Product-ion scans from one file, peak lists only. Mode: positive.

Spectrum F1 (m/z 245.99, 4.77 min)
(119.90,462)
(128.96,81)
(147.97,102)
(154.87,86)
(156.01,171)
(169.99,75)
(176.88,98)
(180.97,683)
(185.06,142)
(186.03,100)
(199.01,155)
(199.98,289)
(200.99,86)
(201.98,700)
(217.02,999)
(217.99,174)
(227.05,639)
(228.00,645)
(229.02,576)
(229.99,378)
(231.09,120)
(235.93,116)

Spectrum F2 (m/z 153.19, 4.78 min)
(83.97,63)
(92.93,70)
(93.86,58)
(95.03,62)
(96.89,59)
(105.86,156)
(107.01,81)
(107.78,209)
(108.98,169)
(109.83,452)
(110.82,833)
(111.85,320)
(123.04,79)
(123.92,106)
(125.03,179)
(128.82,226)
(129.70,130)
(133.95,999)
(134.92,841)
(135.96,73)
(140.37,102)
(143.50,130)

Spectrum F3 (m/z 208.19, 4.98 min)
(122.80,395)
(124.93,112)
(131.03,43)
(137.00,65)
(139.94,999)
(148.00,46)
(148.98,50)
(152.68,49)
(160.92,55)
(161.99,63)
(162.84,49)
(163.82,65)
(165.95,150)
(179.10,71)
(180.95,533)
(188.04,43)
(189.00,392)
(189.90,862)
(190.89,378)
(191.98,243)
(193.06,48)
(199.68,43)

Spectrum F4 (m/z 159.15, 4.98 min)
(69.82,86)
(73.88,119)
(90.78,360)
(98.80,74)
(101.90,232)
(102.94,80)
(111.95,568)
(112.89,492)
(113.83,999)
(114.87,188)
(115.86,52)
(116.92,90)
(131.85,47)
(140.96,143)

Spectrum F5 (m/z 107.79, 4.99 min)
(60.75,40)
(78.82,999)
(86.16,173)
(86.90,45)
(88.80,481)
(90.81,267)
(92.95,81)
(95.39,191)
(96.31,70)
(104.87,82)

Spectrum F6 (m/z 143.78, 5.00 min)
(96.87,999)
(97.87,99)
(100.88,239)
(101.87,105)
(122.42,130)
(124.91,213)
(131.24,297)
(133.89,44)
(134.48,154)

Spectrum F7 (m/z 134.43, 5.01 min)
(56.76,144)
(72.93,45)
(83.83,86)
(84.91,62)
(92.42,271)
(104.38,42)
(104.91,46)
(106.40,999)
(107.03,117)
(111.90,87)
(113.39,429)
(115.40,60)
(120.54,422)
(121.10,51)
(122.30,631)
(122.97,112)

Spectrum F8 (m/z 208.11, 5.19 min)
(122.78,297)
(136.88,46)
(139.89,581)
(149.13,45)
(160.87,43)
(162.94,119)
(166.00,107)
(178.81,64)
(181.09,134)
(186.93,92)
(188.96,208)
(189.85,999)
(190.90,152)
(191.97,102)
(199.22,55)

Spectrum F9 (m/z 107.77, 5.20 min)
(78.86,999)
(86.94,237)
(88.90,343)
(90.92,310)
(95.32,182)
(95.85,303)
(99.50,52)
(104.90,139)

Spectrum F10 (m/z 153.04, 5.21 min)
(92.88,82)
(94.87,100)
(97.03,58)
(105.94,107)
(106.91,67)
(107.89,58)
(108.92,104)
(109.78,230)
(110.85,525)
(111.91,498)
(124.02,87)
(124.96,116)
(128.79,131)
(129.95,231)
(132.45,73)
(133.95,266)
(134.96,999)
(136.04,136)
(140.66,292)
(141.34,218)
(143.33,101)
(144.22,106)

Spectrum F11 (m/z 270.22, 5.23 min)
(115.86,127)
(140.17,93)
(154.91,157)
(155.46,80)
(161.09,78)
(164.24,90)
(202.90,88)
(208.14,591)
(209.97,252)
(211.09,91)
(223.12,293)
(224.29,154)
(225.23,154)
(226.10,382)
(227.05,429)
(228.16,462)
(229.02,85)
(241.05,440)
(242.17,166)
(251.11,999)
(252.18,330)
(253.10,210)

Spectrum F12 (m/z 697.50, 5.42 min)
(360.24,999)
(526.82,211)
(559.71,145)
(560.35,120)
(560.88,165)
(627.64,121)
(628.17,104)
(628.96,359)
(629.94,144)
(633.16,124)
(636.84,170)
(637.78,114)
(649.98,189)
(650.78,232)
(652.19,110)
(653.23,99)
(661.41,100)
(662.11,96)
(674.19,99)
(678.22,279)
(679.26,527)
(680.37,450)

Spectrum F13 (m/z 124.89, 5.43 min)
(80.84,86)
(81.96,53)
(82.76,146)
(96.93,83)
(100.95,92)
(103.70,43)
(105.81,999)
(106.89,775)
(112.68,365)
(113.48,51)
(115.29,67)
(121.81,129)

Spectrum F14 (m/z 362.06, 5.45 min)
(181.03,557)
(214.02,351)
(225.94,135)
(230.64,152)
(246.12,255)
(262.89,186)
(270.89,398)
(279.86,178)
(300.66,999)
(315.90,305)
(319.99,254)
(322.83,263)
(323.83,274)
(324.70,193)
(325.82,410)
(337.81,630)
(338.40,732)
(339.43,351)
(343.03,563)
(344.13,606)
(351.99,169)
(355.28,154)

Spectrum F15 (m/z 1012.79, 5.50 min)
(846.96,108)
(851.71,341)
(939.29,180)
(940.55,123)
(951.97,106)
(953.26,162)
(956.46,150)
(965.00,139)
(968.00,153)
(968.60,277)
(977.55,195)
(981.62,181)
(982.90,125)
(984.96,126)
(989.66,383)
(991.93,222)
(993.29,514)
(994.19,999)
(994.88,262)
(995.48,376)
(996.34,264)
(1010.64,124)

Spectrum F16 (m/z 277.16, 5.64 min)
(209.99,52)
(212.02,75)
(230.99,216)
(241.99,47)
(243.01,138)
(244.03,461)
(245.03,81)
(258.01,999)
(259.01,194)
(260.04,51)

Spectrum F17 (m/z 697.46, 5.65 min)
(544.20,118)
(550.16,124)
(612.09,114)
(628.04,252)
(628.97,291)
(630.03,139)
(636.14,145)
(636.90,147)
(638.15,116)
(639.14,126)
(650.11,227)
(650.85,162)
(652.28,333)
(653.88,128)
(658.68,140)
(661.17,110)
(666.23,206)
(667.09,110)
(678.20,999)
(679.23,663)
(680.15,539)
(681.00,121)

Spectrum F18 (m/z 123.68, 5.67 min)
(56.89,71)
(66.81,83)
(80.87,649)
(81.93,241)
(82.84,105)
(94.84,234)
(100.82,67)
(101.83,94)
(102.36,290)
(103.11,46)
(104.79,144)
(105.84,999)
(106.85,429)
(110.60,81)
(111.19,184)
(112.38,42)
(113.37,109)
(114.23,117)
(123.90,131)

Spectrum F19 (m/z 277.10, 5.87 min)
(201.98,41)
(210.00,44)
(212.06,75)
(231.00,204)
(242.03,42)
(243.04,135)
(243.99,437)
(244.99,77)
(257.99,999)
(259.01,218)
(260.00,45)

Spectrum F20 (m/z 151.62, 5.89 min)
(108.93,57)
(109.82,999)
(110.85,104)
(122.94,50)
(127.74,293)
(128.92,46)
(130.39,292)
(132.96,233)
(133.88,152)
(134.89,76)
(138.77,45)
(139.30,961)
(139.90,50)

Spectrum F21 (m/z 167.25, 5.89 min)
(119.96,999)
(120.92,108)
(125.82,180)
(148.93,61)

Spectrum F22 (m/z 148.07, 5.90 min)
(54.72,59)
(60.94,138)
(74.89,184)
(80.75,327)
(90.01,46)
(92.92,40)
(100.04,107)
(102.93,60)
(103.95,86)
(107.06,218)
(120.02,999)
(120.99,632)
(122.89,98)
(129.76,187)
(130.37,71)
(131.82,65)
(138.74,56)

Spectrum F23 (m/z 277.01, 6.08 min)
(202.03,45)
(210.01,46)
(212.04,76)
(231.02,182)
(243.00,120)
(244.04,396)
(244.99,67)
(258.01,999)
(258.99,213)

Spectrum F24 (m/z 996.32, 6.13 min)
(806.32,88)
(852.41,101)
(867.33,77)
(892.14,80)
(905.77,87)
(921.26,106)
(921.86,130)
(930.59,156)
(940.95,97)
(942.59,84)
(949.43,296)
(950.43,171)
(952.73,135)
(965.46,103)
(966.34,162)
(967.28,160)
(972.03,400)
(976.85,999)
(977.80,293)
(979.12,482)
(980.06,106)
(981.50,98)

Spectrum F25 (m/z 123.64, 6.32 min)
(69.82,69)
(80.88,89)
(81.79,230)
(82.94,53)
(94.87,166)
(99.90,41)
(102.19,150)
(104.86,52)
(105.86,999)
(107.06,55)
(111.18,185)
(111.90,66)
(113.39,135)
(114.31,115)
(123.86,130)

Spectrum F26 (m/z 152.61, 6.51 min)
(105.89,133)
(107.82,123)
(109.84,223)
(110.87,604)
(111.80,84)
(123.97,43)
(128.80,208)
(129.77,51)
(130.77,61)
(133.95,561)
(134.92,999)
(139.63,207)
(140.37,149)
(142.58,77)

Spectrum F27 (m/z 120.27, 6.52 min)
(57.81,118)
(58.86,407)
(59.88,220)
(72.00,41)
(72.90,81)
(73.86,999)
(100.90,47)
(101.91,924)

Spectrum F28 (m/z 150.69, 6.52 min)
(103.86,310)
(109.87,140)
(127.82,52)
(129.89,43)
(131.93,170)
(132.87,999)

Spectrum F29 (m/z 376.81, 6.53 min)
(139.85,141)
(147.98,129)
(229.95,999)
(231.00,60)
(233.06,63)
(245.07,78)
(248.23,76)
(249.09,112)
(261.00,196)
(261.97,116)
(263.23,91)
(286.25,80)
(286.75,139)
(308.05,160)
(316.82,167)
(319.91,58)
(331.04,69)
(338.17,52)
(358.11,539)
(359.13,273)
(360.16,91)
(367.14,89)

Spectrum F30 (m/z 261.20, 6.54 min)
(156.91,137)
(232.72,230)
(233.23,999)
(242.34,187)
(245.01,123)
(256.13,40)

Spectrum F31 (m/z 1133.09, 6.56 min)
(679.36,46)
(858.41,168)
(876.30,61)
(894.36,999)
(916.45,48)
(1031.55,48)
(1032.87,63)
(1083.19,131)
(1086.82,48)
(1096.53,169)
(1097.65,95)
(1101.18,71)
(1109.52,143)
(1110.41,70)
(1114.38,537)
(1115.14,237)
(1115.70,81)

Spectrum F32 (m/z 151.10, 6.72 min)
(103.86,334)
(109.85,294)
(127.82,107)
(130.35,71)
(131.91,192)
(132.88,999)
(133.84,76)
(139.21,215)

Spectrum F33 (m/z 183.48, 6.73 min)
(104.87,109)
(136.01,260)
(136.92,96)
(137.98,80)
(141.78,45)
(153.36,47)
(154.94,65)
(156.00,101)
(164.91,999)
(165.92,627)
(166.93,46)
(171.17,74)
(174.32,285)

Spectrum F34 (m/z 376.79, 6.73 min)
(140.22,94)
(148.01,98)
(229.94,999)
(231.21,70)
(243.04,62)
(245.02,190)
(248.07,142)
(261.04,537)
(285.55,117)
(286.20,100)
(297.32,91)
(307.92,58)
(316.73,110)
(328.96,93)
(339.13,84)
(347.47,56)
(353.67,83)
(357.16,135)
(358.17,466)
(359.07,398)
(367.23,61)
(371.30,104)

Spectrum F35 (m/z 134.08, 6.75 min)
(85.95,999)
(86.90,665)
(87.95,434)

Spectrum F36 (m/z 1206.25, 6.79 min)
(938.33,999)
(939.40,300)
(954.35,555)
(1080.23,53)
(1086.40,77)
(1094.68,61)
(1111.04,64)
(1123.81,108)
(1171.09,149)
(1174.80,120)
(1178.05,59)
(1183.04,58)
(1186.82,109)
(1187.50,77)

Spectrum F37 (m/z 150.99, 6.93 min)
(103.92,200)
(109.83,181)
(127.78,62)
(130.12,51)
(131.97,102)
(132.91,999)
(139.16,90)

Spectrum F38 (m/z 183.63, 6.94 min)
(104.90,135)
(124.87,108)
(136.96,178)
(138.01,159)
(140.02,49)
(141.83,86)
(155.00,75)
(155.92,87)
(160.30,87)
(162.55,92)
(164.94,347)
(165.91,999)
(166.88,105)
(171.24,175)
(173.87,74)
(174.46,336)
(175.00,43)

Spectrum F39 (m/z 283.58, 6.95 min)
(149.97,105)
(150.98,41)
(151.96,752)
(153.96,977)
(192.29,187)
(193.00,87)
(247.14,223)
(248.15,47)
(265.08,999)
(266.08,186)
(273.83,99)

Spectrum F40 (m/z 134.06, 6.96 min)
(85.97,999)
(86.90,944)
(87.87,275)

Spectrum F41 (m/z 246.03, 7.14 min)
(86.01,88)
(119.95,533)
(128.94,79)
(146.96,90)
(147.98,73)
(156.01,99)
(176.87,108)
(180.99,757)
(184.94,148)
(199.03,179)
(200.06,166)
(201.04,62)
(201.99,288)
(217.04,999)
(218.12,160)
(227.06,666)
(228.06,596)
(229.04,335)
(229.95,505)
(231.04,113)
(235.96,72)
(237.32,60)

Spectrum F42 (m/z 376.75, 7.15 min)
(139.91,156)
(147.95,43)
(156.00,72)
(207.04,54)
(229.90,999)
(244.87,71)
(248.09,165)
(248.94,64)
(257.10,63)
(259.05,60)
(261.09,198)
(262.03,90)
(286.38,50)
(316.94,73)
(331.09,40)
(357.12,125)
(358.14,340)
(359.05,327)
(360.11,52)

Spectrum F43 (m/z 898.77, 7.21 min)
(556.12,62)
(726.99,64)
(824.52,56)
(851.47,73)
(869.41,133)
(879.40,267)
(880.26,138)
(881.31,999)
(882.13,52)

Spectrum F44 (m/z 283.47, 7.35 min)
(149.98,283)
(151.05,54)
(151.95,757)
(153.97,984)
(192.00,245)
(192.65,142)
(247.19,192)
(264.16,57)
(265.09,999)
(266.13,131)
(273.15,112)

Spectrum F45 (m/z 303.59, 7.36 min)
(122.74,42)
(244.97,77)
(256.85,246)
(258.02,99)
(262.12,93)
(278.97,43)
(281.07,61)
(285.12,41)
(286.16,75)
(287.14,122)
(294.02,82)
(294.57,999)
(295.11,173)
(295.70,173)

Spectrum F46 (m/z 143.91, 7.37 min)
(96.89,999)
(97.92,171)
(100.88,261)
(101.82,98)
(119.86,47)
(122.42,179)
(124.90,188)
(125.89,75)
(131.28,340)
(134.46,235)

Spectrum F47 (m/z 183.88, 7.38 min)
(104.91,131)
(123.07,48)
(124.96,67)
(136.98,164)
(137.97,110)
(141.89,106)
(154.86,99)
(155.95,87)
(160.53,102)
(162.54,41)
(164.95,344)
(165.91,999)
(167.07,110)
(171.25,150)
(174.29,264)

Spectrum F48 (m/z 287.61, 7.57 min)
(151.01,58)
(155.96,67)
(157.97,57)
(174.98,56)
(189.01,180)
(216.12,67)
(219.01,114)
(227.02,236)
(240.89,999)
(242.02,93)
(243.07,100)
(243.94,134)
(251.12,86)
(252.25,58)
(258.05,58)
(268.09,205)
(269.06,666)
(270.12,358)
(271.13,482)
(272.01,63)
(277.57,64)
(278.28,138)

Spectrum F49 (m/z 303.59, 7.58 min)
(245.01,62)
(256.39,74)
(256.91,176)
(258.02,98)
(262.15,73)
(280.97,55)
(285.12,45)
(286.08,51)
(287.00,115)
(294.02,79)
(294.69,999)
(295.68,121)

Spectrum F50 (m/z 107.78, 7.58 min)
(60.86,79)
(78.81,999)
(79.89,94)
(83.98,73)
(86.30,101)
(88.75,737)
(90.94,317)
(92.87,97)
(95.44,198)
(95.98,54)
(104.28,52)

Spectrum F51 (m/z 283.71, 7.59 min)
(151.89,812)
(153.95,999)
(155.07,48)
(192.33,126)
(193.08,69)
(247.19,117)
(248.13,45)
(265.07,856)
(266.10,199)
(273.50,62)

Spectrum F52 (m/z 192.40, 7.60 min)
(147.39,115)
(161.97,138)
(162.52,732)
(163.08,235)
(174.32,123)
(174.99,61)
(183.28,999)
(184.04,429)

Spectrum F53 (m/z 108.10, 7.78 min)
(78.96,333)
(80.95,999)
(84.00,54)
(91.00,205)
(92.91,40)
(95.04,173)
(97.95,245)

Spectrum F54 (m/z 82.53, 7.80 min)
(54.91,41)
(60.94,283)
(69.80,999)
(78.84,407)

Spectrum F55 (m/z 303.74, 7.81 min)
(245.05,76)
(256.83,212)
(258.03,104)
(262.10,73)
(281.00,61)
(285.12,52)
(286.07,51)
(287.07,166)
(294.02,82)
(294.53,999)
(295.27,387)
(296.12,45)

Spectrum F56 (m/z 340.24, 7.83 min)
(212.18,48)
(241.19,54)
(250.86,52)
(272.11,63)
(277.78,97)
(285.14,40)
(289.87,436)
(294.89,64)
(304.96,999)
(320.02,66)
(323.08,401)
(332.20,92)
(336.67,101)
(338.00,135)

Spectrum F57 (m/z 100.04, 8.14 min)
(70.80,367)
(71.80,65)
(80.87,999)
(81.95,94)
(82.87,123)

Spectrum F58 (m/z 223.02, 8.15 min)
(176.92,999)
(178.95,41)
(204.17,71)
(205.18,220)
(207.10,164)
(208.99,121)

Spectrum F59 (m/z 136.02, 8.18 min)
(72.87,423)
(80.94,96)
(88.86,999)
(89.94,72)
(91.01,96)
(92.94,67)
(106.93,363)
(108.00,42)
(108.97,77)
(116.92,641)
(117.94,102)
(119.02,99)

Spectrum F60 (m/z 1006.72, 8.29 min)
(859.34,242)
(882.33,510)
(906.74,202)
(919.19,128)
(925.28,214)
(932.80,234)
(939.10,445)
(946.77,87)
(948.01,740)
(948.73,245)
(960.77,123)
(964.05,87)
(974.91,267)
(976.13,85)
(982.90,254)
(987.35,999)
(988.13,395)
(989.58,205)
(990.51,268)
(991.49,179)
(995.50,116)
(996.02,152)

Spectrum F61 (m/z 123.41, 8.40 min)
(69.86,48)
(78.92,81)
(80.86,211)
(81.79,502)
(82.86,55)
(94.88,238)
(99.70,140)
(101.83,864)
(102.51,115)
(104.83,154)
(105.84,999)
(110.62,430)
(111.32,245)
(111.91,48)
(113.39,386)
(114.13,205)
(115.37,41)

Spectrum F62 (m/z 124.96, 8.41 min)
(80.95,67)
(81.82,52)
(82.85,135)
(96.01,41)
(96.98,73)
(100.88,107)
(103.90,66)
(105.85,999)
(106.87,389)
(112.21,71)
(112.93,377)
(121.81,228)

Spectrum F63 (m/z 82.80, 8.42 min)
(61.03,482)
(69.80,999)
(70.42,703)
(78.73,599)
(79.36,362)
(79.89,45)

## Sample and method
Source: Streptomyces roseosporus
Acquired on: LTQ FT
Study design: Streptomyces roseosporus colonies grown on agar were treated with an actinobacterial signaling metabolite and compared with untreated controls. Colonies were sampled by nanoDESI-MS over several days to follow the effect of the signal.
Treatment: untreated control
Extract: polar
Material: colony on agar
Time: day 3
Medium: agar medium
Method: nanoDESI-MS, LTQ FT
Dataset: Streptomyces roseosporus vs. bacterial signaling metabolite
